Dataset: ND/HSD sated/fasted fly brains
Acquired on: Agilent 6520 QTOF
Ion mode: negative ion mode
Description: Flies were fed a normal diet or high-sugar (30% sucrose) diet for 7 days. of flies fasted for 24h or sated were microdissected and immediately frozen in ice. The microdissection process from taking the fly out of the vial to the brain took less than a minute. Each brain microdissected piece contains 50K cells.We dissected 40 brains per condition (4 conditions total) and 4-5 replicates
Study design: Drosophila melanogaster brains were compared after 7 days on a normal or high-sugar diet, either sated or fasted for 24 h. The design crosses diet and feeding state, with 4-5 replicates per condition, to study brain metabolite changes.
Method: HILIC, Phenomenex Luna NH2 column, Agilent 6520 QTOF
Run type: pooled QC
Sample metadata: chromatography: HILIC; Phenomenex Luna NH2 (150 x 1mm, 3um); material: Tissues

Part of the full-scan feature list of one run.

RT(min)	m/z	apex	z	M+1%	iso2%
11.21	230.039	2.1e3	-	-	-
11.21	128.036	1.5e3	-	-	-
11.23	199.171	8.5e2	-	-	-
11.25	242.077	1.3e3	-	-	-
11.28	176.046	1.0e3	-	-	-
11.28	968.003	7.9e2	-	-	-
11.28	228.065	7.6e2	-	-	-
11.30	256.090	1.3e3	-	-	-
11.31	569.272	2.0e3	-	-	-
11.31	285.102	8.3e2	-	-	-
11.33	381.006	1.2e3	-	-	-
11.33	176.044	1.0e3	-	-	-
11.35	316.116	1.6e3	-	-	-
11.35	300.111	7.7e2	-	-	-
11.38	170.042	2.5e3	-	-	-
11.40	143.023	7.5e2	-	-	-
11.41	299.005	2.1e3	-	-	-
11.43	129.091	1.6e3	-	-	-
11.43	314.022	1.3e3	-	-	-
11.45	173.008	1.0e3	-	-	-
11.45	88.040	7.9e2	-	-	-
11.51	201.026	1.7e3	-	-	-
11.51	218.005	8.6e2	-	-	-
11.51	209.003	7.1e2	-	-	-
11.53	202.987	1.5e3	-	-	-
11.65	283.264	1.3e3	-	-	-
11.65	381.000	1.1e3	-	-	-
11.65	230.042	1.0e3	-	-	-
11.66	272.086	7.6e2	-	-	-
11.73	218.008	1.0e3	-	-	-
11.73	314.024	8.1e2	-	-	-
11.73	347.135	7.6e2	-	-	-
11.75	231.060	1.3e3	-	-	-
11.76	316.112	1.0e3	-	-	-
11.78	104.035	1.5e3	-	-	-
11.78	131.046	1.4e3	-	-	-
11.78	186.037	1.4e3	-	-	-
11.80	189.012	1.3e3	-	-	-
11.85	246.040	1.1e3	-	-	-
11.93	218.005	1.0e3	-	-	-
